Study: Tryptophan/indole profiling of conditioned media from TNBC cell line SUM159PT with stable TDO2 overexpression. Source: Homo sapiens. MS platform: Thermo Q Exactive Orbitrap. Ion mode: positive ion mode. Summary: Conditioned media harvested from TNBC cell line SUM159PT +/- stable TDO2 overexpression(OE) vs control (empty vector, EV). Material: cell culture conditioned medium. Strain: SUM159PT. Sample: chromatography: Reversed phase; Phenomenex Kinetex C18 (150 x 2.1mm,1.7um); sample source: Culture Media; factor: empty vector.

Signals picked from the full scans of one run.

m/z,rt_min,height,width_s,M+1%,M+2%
241.203,1.72,2.4e6,1,26,-
362.241,1.72,1.5e6,1,19,-
94.045,1.72,1.4e6,10,-,-
136.073,1.72,7.7e5,1,-,-
243.133,1.72,6.6e5,2,-,-
453.343,1.72,3.4e6,2,26,-
84.081,1.72,3.1e6,8,6,-
475.325,1.72,1.1e6,1,30,-
83.060,1.73,4.4e7,2,-,-
110.020,1.73,3.7e6,5,2,-
215.125,1.73,1.6e6,2,11,-
566.427,1.73,9.8e5,1,36,-
283.717,1.73,8.5e5,1,32,-
111.020,1.74,9.3e6,11,-,-
102.034,1.74,4.2e6,1,-,-
154.990,1.74,2.1e6,11,3,108
139.988,1.74,2.0e6,11,4,34
149.023,1.74,1.9e6,1,7,-
139.018,1.74,1.2e6,9,-,-
170.117,1.74,1.0e6,1,-,-
158.986,1.74,8.9e5,10,5,14
210.110,1.74,7.5e5,1,-,-
180.065,1.74,1.4e6,1,-,-
105.033,1.74,6.4e5,1,-,-
118.065,1.74,6.3e5,2,-,-
122.547,1.75,7.1e5,9,-,-
102.034,1.76,3.7e6,4,-,-
253.092,1.76,2.7e6,1,9,9
275.074,1.76,8.3e5,1,-,-
111.522,1.77,7.4e5,11,-,-
299.148,1.77,9.4e6,2,16,2
135.080,1.77,4.6e6,2,9,-
165.076,1.77,4.1e6,2,5,-
110.020,1.77,4.0e6,7,1,88
321.130,1.77,3.3e6,2,16,2
83.060,1.78,5.4e7,1,6,-
172.133,1.78,1.3e6,2,9,-
194.115,1.78,7.5e5,2,9,-
273.167,1.79,1.0e6,2,12,-
251.185,1.79,8.5e5,2,14,-
137.132,1.80,9.7e5,2,9,-
132.531,1.81,8.1e5,8,-,-
131.533,1.81,2.1e6,8,-,-
213.196,1.81,7.7e5,2,11,-
246.242,1.82,1.0e6,2,15,-
83.060,1.82,6.5e7,3,5,-
181.014,1.82,6.2e5,10,6,36
163.133,1.84,2.3e6,1,7,1
185.115,1.84,1.8e6,1,7,-
97.076,1.84,8.2e5,9,5,-
83.060,1.85,7.5e7,4,5,-
363.216,1.86,8.1e6,1,22,3
183.078,1.86,2.2e6,2,6,-
233.078,1.86,8.7e5,2,11,-
83.060,1.86,4.2e7,1,9,-
131.533,1.88,1.8e6,3,1,-
84.081,1.88,1.3e6,4,-,-
274.273,1.88,3.0e6,2,16,-
244.190,1.88,1.7e6,2,12,-
241.227,1.88,6.6e5,2,13,-
226.180,1.89,1.6e6,2,11,-
83.060,1.89,6.5e7,4,5,-
83.060,1.91,4.1e7,2,-,-
110.020,1.92,8.2e5,2,-,-
760.584,1.93,8.7e5,5,48,15
734.568,1.93,7.2e5,5,40,12
230.247,1.93,7.2e5,2,13,-
786.600,1.93,6.6e5,5,48,23
343.295,1.93,7.9e5,2,20,-
228.196,1.98,7.5e5,3,13,1
387.193,2.04,8.9e5,2,19,3
83.060,2.15,1.2e6,3,-,-
83.060,2.18,1.0e6,3,-,-
83.060,2.38,1.6e6,3,5,-
83.060,2.41,1.1e6,2,-,-
83.060,2.43,1.3e6,7,-,-
83.060,2.51,1.4e6,3,0,-
83.060,2.57,1.8e6,8,0,-
83.060,2.77,1.5e6,2,0,-
83.060,2.83,1.4e6,5,-,-
83.060,2.92,1.0e6,2,-,-
83.060,2.97,1.3e6,4,-,-
83.060,3.06,1.2e6,5,-,-
83.060,3.15,1.0e6,4,-,-
83.060,3.20,1.2e6,5,-,-
83.060,3.43,9.1e5,4,5,-
83.060,3.46,7.8e5,4,5,-
83.060,3.55,9.7e5,6,-,-
144.982,3.71,8.0e5,3,4,-
83.060,3.74,1.3e7,1,-,-
102.034,3.74,8.4e6,1,-,-
89.507,3.74,5.3e6,1,-,-
90.507,3.74,2.2e6,1,-,-
133.033,3.74,9.9e5,2,-,-
94.045,3.75,5.9e6,7,-,-
183.988,3.75,1.2e6,2,-,-
151.035,3.75,7.1e5,6,13,17
98.961,3.75,6.6e5,2,-,-
88.509,3.75,6.4e5,1,-,-
132.531,3.75,1.5e7,4,-,-
132.035,3.75,3.9e6,4,-,-
91.504,3.75,1.6e6,2,-,-
68.993,3.75,1.5e6,1,-,-
208.015,3.75,7.5e5,3,-,-
117.028,3.75,7.0e5,1,-,-
110.521,3.76,3.2e7,2,-,-
98.512,3.76,2.1e7,1,-,-
122.547,3.76,8.3e6,4,-,-
226.012,3.76,3.2e6,4,9,-
81.520,3.76,2.8e6,2,-,-
133.530,3.76,1.7e6,4,-,-
330.915,3.76,1.0e6,4,-,-
131.533,3.76,3.9e7,4,-,-
205.017,3.76,2.5e7,4,6,29
181.014,3.76,1.1e7,5,6,36
184.985,3.76,9.6e6,5,5,37
111.519,3.76,8.9e6,4,-,-
130.533,3.76,7.7e6,5,-,-
114.017,3.76,3.6e6,3,-,-
209.013,3.76,2.9e6,4,5,13
112.519,3.76,2.9e6,5,-,-
97.969,3.76,1.7e6,2,-,-
133.033,3.76,1.4e6,3,-,-
190.979,3.76,1.3e6,5,-,-
143.981,3.76,1.3e6,5,-,-
185.983,3.76,1.2e6,4,-,-
140.986,3.76,1.1e6,5,-,-
95.044,3.76,1.0e6,5,-,-
116.015,3.76,9.9e5,4,-,-
123.049,3.76,9.4e5,3,-,-
208.039,3.76,8.5e5,6,12,-
98.961,3.76,8.4e5,3,-,-
102.509,3.76,8.1e5,4,-,-
112.518,3.76,8.1e5,5,-,-
131.035,3.76,7.7e5,4,-,-
215.983,3.76,6.9e5,4,-,-
140.996,3.76,6.8e5,5,-,-
139.988,3.77,3.0e7,5,4,39
163.990,3.77,9.7e6,4,4,7
102.535,3.77,2.1e6,5,-,-
122.964,3.77,6.3e5,4,-,-
102.034,3.77,2.7e7,5,0,2
81.520,3.77,2.9e6,1,-,-
68.993,3.77,2.5e6,1,-,-
88.509,3.77,2.2e6,2,-,-
115.015,3.77,1.7e6,3,-,-
117.028,3.77,1.6e6,2,-,-
110.020,3.78,4.2e8,5,0,8
111.020,3.78,9.1e7,5,0,5
182.985,3.78,6.5e7,4,4,-
89.507,3.78,4.8e7,4,-,-
110.521,3.78,4.2e7,3,-,-
109.022,3.78,2.7e7,5,5,2
138.995,3.78,2.0e7,4,3,5
109.522,3.78,1.0e7,3,-,-
224.011,3.78,7.9e6,4,6,-
111.522,3.78,7.5e6,5,-,-
137.987,3.78,7.3e6,4,4,5
90.507,3.78,5.7e6,4,-,-
141.958,3.78,5.2e6,4,4,7
139.018,3.78,5.0e6,11,-,-
328.915,3.78,4.6e6,4,11,-
167.013,3.78,3.8e6,6,5,-
180.022,3.78,3.8e6,4,-,-
180.990,3.78,3.6e6,4,-,-
128.951,3.78,2.6e6,4,-,-
149.988,3.78,2.6e6,4,4,-
153.993,3.78,2.5e6,8,-,-
84.081,3.78,2.5e6,9,7,-
223.988,3.78,2.5e6,10,-,-
90.008,3.78,2.4e6,4,-,-
116.524,3.78,2.4e6,4,7,-
169.977,3.78,2.4e6,5,-,-
195.993,3.78,2.2e6,7,-,-
97.969,3.78,2.2e6,2,-,-
97.514,3.78,2.1e6,7,10,59
181.988,3.78,1.7e6,5,17,10
287.888,3.78,1.5e6,4,-,-
203.021,3.78,1.4e6,3,-,-
108.023,3.78,1.4e6,7,-,-
140.951,3.78,1.3e6,4,-,-
111.984,3.78,1.2e6,4,-,-
137.000,3.78,1.2e6,4,-,-
228.007,3.78,1.2e6,4,-,-
200.995,3.78,1.2e6,5,-,-
197.020,3.78,1.1e6,4,-,-
318.886,3.78,1.1e6,4,-,-
179.014,3.78,1.1e6,4,-,-
192.976,3.78,9.0e5,4,-,-
89.008,3.78,8.8e5,6,-,-
119.025,3.78,8.2e5,5,-,-
407.755,3.78,8.2e5,3,43,-
90.007,3.78,7.9e5,4,-,-
415.261,3.78,7.8e5,3,-,-
124.956,3.78,7.5e5,5,-,-
161.995,3.78,7.1e5,3,-,-
93.504,3.78,7.0e5,4,-,-
94.546,3.78,6.6e5,3,-,-
91.006,3.78,6.4e5,3,-,-
97.076,3.78,6.4e5,13,-,-
